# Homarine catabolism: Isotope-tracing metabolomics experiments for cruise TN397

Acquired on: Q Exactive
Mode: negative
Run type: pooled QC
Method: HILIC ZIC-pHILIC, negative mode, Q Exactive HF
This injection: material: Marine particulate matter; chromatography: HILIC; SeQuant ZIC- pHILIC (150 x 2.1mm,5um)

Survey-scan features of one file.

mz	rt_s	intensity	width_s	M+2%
127.0391	138	6.7e4	7	-
97.0284	138	6.0e4	7	-
211.0975	138	5.3e4	4	-
93.0447	139	1.5e5	5	-
71.0127	139	8.2e4	55	-
213.0121	139	7.4e4	5	-
191.0563	139	5.9e4	5	-
137.0348	140	2.5e5	10	-
137.0712	140	6.9e4	7	-
134.0462	140	6.8e4	35	-
94.0036	140	5.9e4	5	-
168.0594	140	4.9e4	8	-
85.0032	140	4.3e4	7	-
116.9275	141	1.9e5	26	-
100.0030	141	6.0e4	25	-
207.0875	143	4.6e4	7	-
169.0976	143	2.4e5	21	-
265.1298	145	4.5e4	4	-
61.0052	146	1.0e5	5	-
154.9978	146	9.8e4	6	-
215.0095	146	4.8e4	16	-
115.0139	146	4.2e4	13	-
61.0013	147	3.6e5	7	-
61.0271	149	1.1e5	49	-
124.0586	149	3.8e4	8	-
239.1400	150	7.5e4	21	-
336.3276	150	4.7e4	11	-
74.9927	150	4.6e4	26	-
76.9869	151	3.3e5	8	-
94.0287	152	2.1e5	19	-
146.0544	152	1.0e5	16	-
164.0458	152	1.0e5	5	-
126.0299	152	7.3e4	17	-
123.0300	152	6.9e4	15	-
147.0555	152	6.9e4	10	-
139.0616	152	6.6e4	10	-
109.9409	152	6.3e4	33	-
189.0889	152	6.1e4	19	-
200.0574	152	5.4e4	10	-
155.0355	152	5.1e4	5	-
154.0614	152	4.8e4	9	-
108.0446	152	4.1e4	16	-
91.0389	153	6.2e4	45	-
228.0697	153	4.5e4	9	-
115.0058	154	5.3e4	37	-
196.9103	154	4.1e4	8	-
80.0107	154	4.1e4	23	-
100.0029	155	6.4e4	56	-
66.0166	155	5.4e4	9	-
96.0192	155	4.5e4	11	-
135.0667	156	3.4e5	38	-
115.0390	156	2.4e5	8	-
202.0732	156	1.9e5	17	-
179.0569	156	1.2e5	12	-
178.0617	156	1.1e5	19	-
213.0890	156	1.1e5	24	-
112.0394	156	1.0e5	51	-
243.0999	156	9.7e4	21	-
110.0713	156	9.5e4	10	-
218.1046	156	7.5e4	10	-
164.0571	156	7.2e4	11	-
176.0935	156	6.7e4	45	-
99.0553	156	6.3e4	22	-
126.0663	156	5.5e4	5	-
93.0194	156	4.9e4	9	-
158.0351	156	4.5e4	16	-
114.9352	157	1.8e5	9	-
116.9334	157	1.3e5	9	-
248.7664	157	7.5e4	15	-
337.9062	158	8.9e4	7	-
112.0142	158	4.6e4	23	-
83.0433	159	7.8e4	12	-
166.0616	160	7.8e4	9	-
249.1777	160	5.3e4	19	-
239.1129	161	5.3e4	90	-
154.0614	163	7.1e4	13	-
221.1545	163	5.6e4	31	-
148.0701	164	5.4e4	15	-
135.0383	164	4.2e4	10	-
143.0704	164	4.1e4	8	-
127.0503	165	1.2e5	9	-
201.0888	165	7.5e4	9	-
178.0727	165	5.9e4	11	-
165.0409	165	4.9e4	10	-
227.2016	165	4.4e4	13	-
85.0032	165	4.2e4	5	-
102.0550	166	2.3e5	82	-
176.0572	166	5.9e4	20	-
226.9719	166	4.8e4	5	-
237.0894	166	4.6e4	9	-
96.9837	166	4.5e4	5	-
228.0696	166	4.2e4	5	-
116.9275	167	1.8e5	83	-
133.9908	167	8.8e4	17	-
222.9698	167	4.7e4	6	-
170.0466	168	5.8e4	8	-
241.0839	169	5.9e4	47	-
200.0574	169	5.3e4	5	-
61.0359	170	1.0e5	46	-
68.0242	170	1.0e5	9	-
238.1276	170	5.3e4	5	-
124.0379	170	4.2e4	12	-
126.0299	173	1.0e5	10	-
110.0237	173	9.5e4	37	-
150.0301	173	8.4e4	63	-
99.0553	173	7.8e4	7	-
159.0303	173	6.8e4	32	-
83.0433	173	6.6e4	9	-
187.0813	173	4.5e4	5	-
164.0651	173	4.5e4	15	-
131.0434	174	5.8e4	23	-
170.9963	175	7.1e4	47	-
121.0286	175	2.8e5	81	-
311.1691	175	6.5e4	12	-
134.8937	175	4.7e4	13	-
214.0802	176	9.9e4	16	-
109.9409	176	8.1e4	13	-
158.0352	176	6.5e4	12	-
96.0193	176	6.4e4	26	-
230.1048	176	6.3e4	12	-
134.0462	176	6.0e4	11	-
61.0093	176	5.8e4	6	-
242.1046	176	5.2e4	8	-
147.0304	178	7.4e4	48	-
109.0509	179	1.2e5	16	-
84.0444	179	1.1e5	34	-
137.0711	179	5.9e4	19	-
228.0890	182	9.0e4	23	-
239.1062	182	8.9e4	68	-
152.0821	182	5.9e4	33	-
249.1787	182	5.8e4	7	-
238.1275	182	5.4e4	6	-
143.0705	182	4.6e4	10	-
116.0244	183	3.2e5	21	-
162.0666	183	3.2e5	10	-
175.0619	183	3.1e5	17	-
121.0397	183	2.7e5	55	-
160.0509	183	1.6e5	15	-
119.0241	183	1.4e5	14	-
190.0730	183	1.4e5	7	-
164.0823	183	1.1e5	10	-
188.0935	183	1.1e5	18	-
117.0196	183	1.1e5	16	-
169.0513	183	8.7e4	25	-
196.0625	183	8.2e4	40	-
132.0194	183	7.0e4	24	-
248.7659	183	6.4e4	13	-
151.0505	183	6.2e4	9	-
124.0588	183	5.7e4	28	-
229.0843	183	5.0e4	7	-
212.2361	183	4.8e4	5	-
127.0391	183	4.3e4	7	-
228.0697	183	4.3e4	21	-
89.0134	184	3.0e5	53	-
161.0461	184	2.2e5	15	-
94.0400	184	1.7e5	24	-
173.0458	184	1.6e5	15	-
225.0892	184	1.5e5	8	-
135.0303	184	1.5e5	15	-
203.0935	184	1.2e5	9	-
213.0892	184	1.2e5	21	-
115.0291	184	1.1e5	22	-
137.0460	184	1.1e5	20	-
110.0713	184	1.0e5	6	-
191.0568	184	9.9e4	6	-
119.0353	184	9.3e4	15	-
227.1048	184	8.6e4	5	-
237.0891	184	8.1e4	16	-
117.0448	184	7.5e4	42	-
176.0572	184	7.5e4	8	-
154.0614	184	7.3e4	34	-
132.0387	184	6.9e4	9	-
107.0604	184	6.7e4	10	-
218.1046	184	6.6e4	21	-
134.0544	184	6.2e4	29	-
199.0618	184	5.9e4	7	-
193.0727	184	5.6e4	23	-
103.0292	184	5.6e4	9	-
226.9674	184	5.1e4	7	-
172.0704	184	4.9e4	12	-
148.0702	184	4.9e4	14	-
136.9475	185	4.2e4	24	-
187.0733	185	8.0e4	21	-
61.0368	185	6.3e4	6	-
139.0616	185	5.3e4	26	-
138.0300	186	1.3e5	22	-
112.0506	187	1.5e5	9	-
214.0809	187	9.9e4	9	-
112.0142	187	5.6e4	5	-
114.0550	187	3.8e4	8	-
68.0243	188	7.0e4	29	-
194.9100	188	6.2e4	5	-
66.0166	188	5.0e4	10	-
91.0389	190	6.1e4	8	-
199.1701	192	6.0e4	13	-
229.0843	192	5.4e4	17	-
114.9352	193	1.1e5	31	-
61.0360	193	1.0e5	21	-
94.0035	193	8.6e4	35	-
238.1278	193	5.9e4	14	-
